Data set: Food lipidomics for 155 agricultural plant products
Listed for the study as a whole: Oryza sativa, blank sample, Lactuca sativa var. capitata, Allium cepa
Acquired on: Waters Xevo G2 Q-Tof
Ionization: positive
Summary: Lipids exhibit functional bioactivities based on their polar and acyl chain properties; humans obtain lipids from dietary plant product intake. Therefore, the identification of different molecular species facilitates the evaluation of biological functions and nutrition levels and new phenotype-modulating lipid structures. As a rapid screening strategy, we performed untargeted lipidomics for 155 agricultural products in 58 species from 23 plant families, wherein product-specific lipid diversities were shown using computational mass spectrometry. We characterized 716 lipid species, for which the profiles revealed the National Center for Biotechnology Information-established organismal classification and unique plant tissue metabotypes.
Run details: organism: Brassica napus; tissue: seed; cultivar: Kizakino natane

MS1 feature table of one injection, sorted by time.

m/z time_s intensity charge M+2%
299.268 165 4.7e2 - -
504.384 165 4.3e2 - -
319.195 165 3.6e2 - -
127.116 165 3.4e2 - -
193.157 165 1.3e3 - -
226.180 165 1.3e3 - -
445.389 165 6.9e2 - -
267.147 165 4.9e2 - -
244.192 166 1.6e3 - -
338.344 166 1.6e3 - -
193.147 166 8.5e2 - -
175.150 166 5.7e2 - -
389.268 166 4.7e2 - -
771.625 166 3.5e2 - -
163.150 166 1.0e3 - -
191.144 166 9.6e2 - -
119.089 166 6.2e2 - -
227.189 166 5.8e2 - -
445.369 166 4.9e2 - -
424.281 166 4.8e2 - -
443.375 166 4.5e2 - -
175.138 166 4.2e2 - -
431.383 166 4.2e2 - -
417.295 166 3.7e2 - -
147.118 166 3.6e2 - -
408.307 167 1.7e3 - -
163.146 167 1.5e3 - -
211.168 167 9.8e2 - -
417.373 167 8.5e2 - -
279.161 167 7.6e2 - -
209.179 167 6.4e2 - -
131.086 167 4.1e2 - -
187.123 167 6.1e2 - -
139.041 167 5.5e2 - -
208.169 167 4.5e2 - -
385.335 167 4.0e2 - -
474.375 167 3.6e2 - -
424.291 168 1.0e3 - -
103.113 168 4.4e2 - -
195.120 168 4.3e2 - -
211.172 168 6.9e2 - -
368.319 168 6.4e2 - -
146.973 168 5.9e2 - -
271.225 168 4.8e2 - -
193.142 168 4.2e2 - -
251.186 168 1.5e3 - -
293.172 169 7.1e2 - -
279.158 169 5.9e2 - -
405.254 169 5.8e2 - -
433.284 169 3.5e2 - -
385.355 169 7.0e2 - -
156.112 169 3.3e2 - -
121.125 169 4.4e2 - -
198.159 169 4.1e2 - -
195.124 169 7.7e2 - -
371.319 170 4.3e2 - -
199.171 170 9.2e2 - -
193.147 170 6.6e2 - -
142.937 170 4.2e2 - -
207.164 170 4.1e2 - -
419.329 170 5.0e2 - -
164.960 170 3.4e2 - -
163.133 171 3.6e2 - -
385.349 171 5.9e2 - -
237.170 171 4.7e2 - -
271.234 171 5.8e2 - -
283.264 171 4.4e2 - -
399.346 171 3.8e2 - -
339.339 171 3.7e2 - -
121.124 172 7.5e2 - -
419.318 172 5.5e2 - -
284.292 172 1.5e3 - -
251.187 172 8.6e2 - -
357.305 172 4.4e2 - -
486.368 172 4.1e2 - -
343.286 172 5.8e2 - -
171.130 173 3.8e2 - -
271.276 173 6.1e2 - -
195.123 173 3.7e2 - -
487.389 173 4.2e2 - -
199.168 173 4.1e2 - -
279.159 173 8.0e2 - -
385.352 174 5.0e2 - -
142.939 174 4.6e2 - -
226.184 174 9.7e2 - -
341.270 174 7.6e2 - -
417.368 174 6.6e2 - -
179.064 174 5.9e2 - -
417.375 174 9.0e2 - -
379.338 174 8.3e2 - -
198.187 174 6.9e2 - -
209.179 174 6.3e2 - -
287.220 174 6.2e2 - -
658.471 174 4.5e2 - -
337.304 174 3.6e2 - -
173.133 175 1.7e3 - -
444.380 175 1.7e3 - -
209.154 175 1.0e3 - -
229.196 175 1.0e3 - -
121.128 175 8.7e2 - -
166.954 175 8.6e2 - -
175.151 175 8.5e2 - -
226.181 175 8.5e2 - -
191.145 175 8.1e2 - -
181.160 175 7.9e2 - -
163.150 175 7.1e2 - -
227.163 175 5.9e2 - -
111.092 175 4.3e2 - -
566.375 175 3.9e2 - -
211.171 176 8.4e2 - -
163.147 176 7.6e2 - -
540.430 176 5.9e2 - -
198.182 176 6.2e2 - -
214.183 176 6.2e2 - -
117.093 176 5.1e2 - -
139.042 176 4.9e2 - -
540.419 177 5.5e2 - -
371.317 177 4.2e2 - -
151.100 178 5.9e2 - -
271.278 178 4.5e2 - -
310.311 178 3.3e2 - -
267.146 178 5.7e2 - -
237.179 178 4.2e2 - -
309.226 178 3.8e2 - -
504.324 178 3.3e2 - -
207.161 178 7.0e2 - -
103.959 178 3.7e2 - -
142.942 178 4.5e2 - -
267.140 178 3.9e2 - -
279.158 179 9.3e2 - -
796.547 179 1.0e3 - -
544.418 179 5.1e2 - -
343.285 179 3.9e2 - -
163.129 179 3.3e2 - -
205.090 179 3.6e2 - -
357.298 180 6.3e2 - -
797.567 180 5.7e2 - -
443.391 180 4.6e2 - -
164.956 180 5.3e2 - -
213.185 180 1.1e3 - -
171.134 180 7.7e2 - -
121.126 180 6.8e2 - -
199.169 180 5.1e2 - -
237.184 181 3.9e2 - -
310.308 181 1.7e3 - -
413.272 181 3.9e2 - -
441.363 181 3.8e2 - -
111.094 181 3.4e2 - -
271.275 181 6.1e2 - -
420.326 181 5.4e2 - -
384.356 181 4.7e2 - -
310.313 181 1.0e3 - -
151.097 181 9.1e2 - -
401.343 181 4.5e2 - -
114.089 181 4.0e2 - -
157.098 181 3.5e2 - -
251.187 182 1.2e3 - -
103.957 182 4.9e2 - -
102.091 182 4.1e2 - -
237.176 182 3.5e2 - -
336.335 182 6.8e2 - -
139.043 182 5.2e2 - -
195.123 183 5.6e2 - -
381.296 183 5.4e2 - -
229.196 183 5.2e2 - -
825.681 183 4.8e2 - -
194.115 183 4.3e2 - -
384.345 183 7.8e2 - -
279.151 183 7.6e2 - -
359.314 183 4.8e2 - -
504.331 183 3.7e2 - -
396.230 184 6.4e2 - -
407.278 184 5.5e2 - -
283.265 184 5.3e2 - -
372.265 184 4.4e2 - -
300.290 184 1.3e3 1 -
772.551 184 1.2e3 - -
305.246 184 6.8e2 - -
193.145 185 7.0e2 - -
524.398 186 8.2e2 - -
267.147 187 6.5e2 - -
385.336 187 5.1e2 - -
114.094 187 4.7e2 - -
418.241 187 4.0e2 - -
478.350 187 1.0e3 - -
372.251 187 5.3e2 - -
142.941 188 4.2e2 - -
150.026 188 1.3e3 - -
336.325 188 8.4e2 - -
151.099 188 5.3e2 - -
311.283 188 4.9e2 - -
391.334 189 7.2e2 - -
117.094 189 6.9e2 - -
139.048 190 6.2e2 - -
187.127 190 3.9e2 - -
258.115 190 3.4e2 - -
384.354 191 5.3e2 - -
293.194 191 3.8e2 - -
436.338 191 1.6e3 - -
415.347 191 7.9e2 - -
